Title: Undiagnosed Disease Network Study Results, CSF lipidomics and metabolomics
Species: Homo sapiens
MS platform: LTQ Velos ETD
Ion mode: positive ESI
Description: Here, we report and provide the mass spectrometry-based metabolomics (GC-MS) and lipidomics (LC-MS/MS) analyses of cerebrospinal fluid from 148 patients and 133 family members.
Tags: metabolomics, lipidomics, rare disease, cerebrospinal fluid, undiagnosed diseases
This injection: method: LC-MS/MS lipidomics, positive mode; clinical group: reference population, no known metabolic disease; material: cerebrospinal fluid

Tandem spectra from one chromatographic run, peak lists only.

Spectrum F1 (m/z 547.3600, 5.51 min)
# 30-100%
530.3450,529.3415,487.2357
# 5-30%
538.5560,528.5239,491.2188,489.2864,488.3087,335.9272,237.2546
# 0-5%
521.1868,519.7003,517.1541,516.2361,512.1579,509.2523,504.9740,503.1885,500.9460,492.1312,479.5190,473.2735,464.4275,432.2975,426.3549,407.4347,403.1382,382.2126,377.3150,374.3050,371.2282,319.0302,292.1827,287.2290,247.1399,219.8468

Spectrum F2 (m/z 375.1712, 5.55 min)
# 30-100%
375.1724,319.1094,263.0469

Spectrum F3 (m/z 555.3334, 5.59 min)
# 30-100%
537.2835,497.1452,495.2303,487.3189
# 5-30%
546.1428,538.4356,536.4542,528.8981,519.2933,517.8748,517.1994,513.2101,512.5078,511.3919,510.5504,499.0459,496.2560,483.2832,477.7578,471.2723,470.1998,457.4239,454.4549,451.1936,429.3903,426.0303,413.1646,407.3461,401.2759,387.1201,383.0531,359.1382,345.9495,313.1974,255.0446,185.1688

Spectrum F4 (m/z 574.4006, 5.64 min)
# 30-100%
557.3992,556.5416
# 5-30%
566.1353,539.4188,538.3155,530.2416,517.0660,488.3458,487.4366
# 0-5%
565.0851,555.2370,542.4196,533.0673,524.6014,518.4558,516.2520,515.5367,514.6577,513.2456,505.4200,490.8572,490.0132,489.2224,486.5810,455.3680,451.3731,431.1952,425.1860,411.8624,371.1882,340.0267,311.2353,267.2842,175.1171,141.1237

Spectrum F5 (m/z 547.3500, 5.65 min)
# 30-100%
538.1628,530.4000,529.3550,487.3703
# 5-30%
538.9451,489.2733,488.3587,431.1676
# 0-5%
511.1114,506.9421,503.3846,491.2470,486.6997,474.8791,464.3498,462.2706,459.1559,432.1013,404.0826,397.2945,395.2053,371.2708,309.2481,305.3273,272.0800,237.2177,229.9169

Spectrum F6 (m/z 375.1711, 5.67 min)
# 30-100%
375.1725,319.1095,263.0470

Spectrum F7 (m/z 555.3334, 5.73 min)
# 30-100%
546.8748,537.3958,498.9210,497.1686,495.2464,487.2661
# 5-30%
546.1680,538.3726,527.9038,523.1920,517.3237,511.3113,510.5619,509.3381,496.2965,481.1664,480.3437,474.3187,470.2261,457.2144,435.8565,429.3029,428.3240,422.4171,409.3434,397.2396,372.1955,364.8125,357.0899,346.2147,325.2820,297.1357,293.2480,279.2733,195.0602,186.0051

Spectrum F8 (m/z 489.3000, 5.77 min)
# 30-100%
377.1779,376.1751
# 5-30%
433.2412,375.1722,321.1148,320.1139
# 0-5%
432.2413,313.8743,270.8431,263.0376

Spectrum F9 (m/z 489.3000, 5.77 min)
# 30-100%
433.2253,432.2838
# 5-30%
431.2376,377.1643,376.1795

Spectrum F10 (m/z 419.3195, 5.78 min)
# 30-100%
209.0873
# 5-30%
401.3000,400.3552,373.3044,372.3500,208.1811,192.1066,191.1205,163.1477
# 0-5%
190.1795,162.1529

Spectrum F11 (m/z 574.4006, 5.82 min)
# 30-100%
557.4306,556.5709,488.3092
# 5-30%
565.4410,555.4282,547.0225,538.2749,529.2182,487.3135,432.2945,431.1860,337.2671,177.1383
# 0-5%
560.0070,558.6904,544.1824,539.3524,533.5106,531.4756,525.2059,514.1373,513.4196,500.3532,490.2616,449.4271,447.4351,444.1226,441.4795,419.2842,416.4275,355.2936,354.0825,292.2599,273.7589,139.1535,133.1264

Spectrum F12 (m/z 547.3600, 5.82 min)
# 30-100%
538.2286,530.3609,529.4278
# 5-30%
538.9269,512.3963,511.4272,488.4001,487.3277,475.4576
# 0-5%
491.4382,432.2261,431.2040

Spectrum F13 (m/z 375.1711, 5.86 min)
# 30-100%
375.1721,319.1092,263.0467

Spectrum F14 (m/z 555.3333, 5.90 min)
# 30-100%
537.4411,533.8023,525.7985,497.3581,495.2119,487.2032,455.3886,451.1956
# 5-30%
546.7708,538.4608,536.3074,513.0561,505.3137,499.1185,489.3696,425.2814,411.2352,397.2941,395.2588,387.3928,372.3457,301.0848,279.0225,255.0900,235.1912,231.2404,227.0169,177.0918,133.0106

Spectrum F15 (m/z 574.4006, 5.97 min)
# 30-100%
557.2169,556.3826,553.0228,488.1848
# 5-30%
565.1516,558.1027,542.4261,539.4093,533.2698,529.2801,518.3302,517.1525,516.3588,514.3738,513.5718,489.5420,487.2297,481.3596,471.2759,462.1381,459.3672,452.5511,450.3558,436.4507,428.5124,395.4827,385.3260,348.2605,343.2012,301.1803,273.0924,189.2096,163.0420,153.1666,151.1006,145.1711

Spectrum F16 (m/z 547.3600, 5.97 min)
# 30-100%
530.4112,529.3879,488.2127,487.2323,407.3365
# 5-30%
538.9061,538.2350,528.2175,491.2363,475.3400,470.4280,468.4287,452.3766,450.4688,449.4002,447.3955,428.3551,427.3914,408.3648,405.4980,404.0891,384.4313,383.3474,364.3130,363.3167,340.1680,339.3538,320.3263,319.2985,271.2774,237.2630,228.2304,227.2590,220.0773,219.2001,175.1833

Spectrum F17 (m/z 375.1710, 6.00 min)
# 30-100%
375.1720,319.1091,263.0467

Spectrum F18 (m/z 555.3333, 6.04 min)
# 30-100%
547.1516,538.5067,537.3824,536.4629,532.5184,499.1012,495.2677,488.7757,488.1702,487.2300,470.1108,429.2282,338.6750,333.2748,332.2560
# 5-30%
548.0975,546.0317,533.7792,513.2631,498.4832,497.7850,497.1838,484.2521,457.2202,439.3216,393.4222,392.0412,391.1570,368.1815,317.0869,295.0520,280.2234,267.2341,255.2479,227.1262,168.0656

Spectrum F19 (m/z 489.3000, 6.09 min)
# 30-100%
377.1780,376.1747
# 5-30%
433.2414,433.0347,375.1712,321.1122,320.1142,263.0363
# 0-5%
288.7961,280.7894,197.1045

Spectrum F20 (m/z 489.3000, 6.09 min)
# 30-100%
433.2171,432.2255
# 5-30%
472.3069,471.2370,377.1684,376.2357
# 0-5%
431.2433,375.3308

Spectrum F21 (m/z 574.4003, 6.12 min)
# 30-100%
488.2319,481.8271
# 5-30%
555.5292,530.3350,517.4201,514.4706,498.2851,448.2867,435.4181,420.1802,318.1461
# 0-5%
557.4349,542.2650,436.6967,432.4471,355.2894,245.1031,147.1940

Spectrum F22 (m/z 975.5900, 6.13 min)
# 30-100%
489.2870,488.3226,487.3319,432.2306,431.2364,376.1534,375.1606
# 5-30%
433.2532,377.1475,320.0926,319.1807,263.0308
# 0-5%
489.8878,264.0216

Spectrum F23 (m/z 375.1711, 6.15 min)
# 30-100%
375.1718,319.1089,263.0465

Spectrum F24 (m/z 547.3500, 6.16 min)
# 30-100%
530.4307,529.3786,487.2772
# 5-30%
538.6084,491.2760,488.4133,175.1665
# 0-5%
500.4610,476.0233,474.5106,473.4850,432.4102,431.4450,404.3615,335.2104,253.3205

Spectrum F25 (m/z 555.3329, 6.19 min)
# 30-100%
488.3569
# 5-30%
538.4163,537.3315,536.4190,526.9977,514.3770,495.2313,489.8159,488.9847,487.4501,485.3473,445.4846,405.7713,394.1060,349.9183,313.1446,267.3024
# 0-5%
525.1942,509.2488,499.1274,497.8577,497.2005,493.1950,482.1134,481.1250,475.5268,471.0794,442.3919,425.2610,381.1873

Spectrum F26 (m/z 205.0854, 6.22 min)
# 30-100%
205.0886,163.0419,147.0471,137.0264
# 5-30%
165.0576,161.0624,135.0110,119.0157,108.9949
# 0-5%
133.0312,123.0109,96.9942

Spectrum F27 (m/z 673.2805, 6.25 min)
# 30-100%
617.2192,561.1560
# 5-30%
673.2816,505.0942,387.1484,331.0858,198.9920

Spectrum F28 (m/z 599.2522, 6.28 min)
# 30-100%
599.2526,543.1902,313.1196
# 5-30%
487.1279,369.1821,283.1091,181.0259
# 0-5%
331.1309,257.0571,231.0778,227.0466,184.0734,175.0152

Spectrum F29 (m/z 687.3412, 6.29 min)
# 30-100%
401.2086,331.1303,245.0937
# 5-30%
387.1931,275.0679,241.0625,231.0779,227.0469,189.0311,175.0154
# 0-5%
687.3444,357.1818,345.1463,301.1564

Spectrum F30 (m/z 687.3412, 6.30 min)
# 30-100%
631.2243,401.1541,387.1484,331.0887
# 0-5%
669.3301,371.1324,357.1880,301.1483,245.0843,226.9424,189.0326

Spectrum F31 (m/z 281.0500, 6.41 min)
# 30-100%
263.1722,207.0791
# 5-30%
245.2407,235.2722,206.1973,205.1352,151.0812
# 0-5%
263.7749,253.2805,237.1018,221.0931,211.1810,199.0959,193.0284,185.1362,150.0734,148.9653,139.1614,125.0481,121.0598

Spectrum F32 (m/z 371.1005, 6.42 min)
# 30-100%
355.0697,285.0094,266.9987
# 5-30%
329.0836,328.0809,299.0616,281.0508,149.0449
# 0-5%
339.0378,327.0786,268.9776

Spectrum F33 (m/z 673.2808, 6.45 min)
# 30-100%
617.2195,561.1562
# 5-30%
673.2819,505.0946,387.1486,331.0861,198.9922

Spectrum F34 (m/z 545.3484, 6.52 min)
# 30-100%
527.3425,184.0347
# 5-30%
526.3262,486.2830,185.0306
# 0-5%
528.3615,487.1732,485.1974,345.2778,124.9057

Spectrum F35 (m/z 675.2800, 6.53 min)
# 30-100%
675.2803,619.2173,563.1545
# 5-30%
618.2229,562.1594,507.0919,389.1459,333.0831
# 0-5%
561.1550,200.9890

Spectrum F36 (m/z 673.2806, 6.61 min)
# 30-100%
617.2196,561.1563
# 5-30%
673.2822,505.0944,387.1486,331.0861,198.9922

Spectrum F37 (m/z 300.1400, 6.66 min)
# 30-100%
283.2404,282.2413,264.2545
# 5-30%
285.2061,281.2644,271.7184,268.2138,257.1840,256.1181,246.2646,245.0677,244.1711,241.1734,240.3047,215.1183,199.1201,188.1241,179.2240,172.2197,153.9970
# 0-5%
284.1751,259.0977,230.1871,229.1732,226.1689,213.2567,211.2441,200.2433,197.1161,175.1165,173.1303,168.1230,157.0927,153.1948

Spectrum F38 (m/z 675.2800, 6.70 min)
# 30-100%
619.2181,563.1548
# 5-30%
675.2811,618.2230,562.1597,507.0922,389.1461,333.0832,200.9891
# 0-5%
561.1575,506.0980,388.1522,387.1488,332.0895,331.0863

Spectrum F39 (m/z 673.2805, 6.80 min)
# 30-100%
617.2195,561.1562
# 5-30%
673.2817,505.0945,387.1485,331.0860,198.9921

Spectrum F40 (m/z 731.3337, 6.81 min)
# 30-100%
673.2820,617.2186,561.1548
# 5-30%
675.1395,669.5201,502.0897,428.2028,409.1483,387.1509,313.0164,279.2035,255.2335,240.9720,200.8414,184.0743
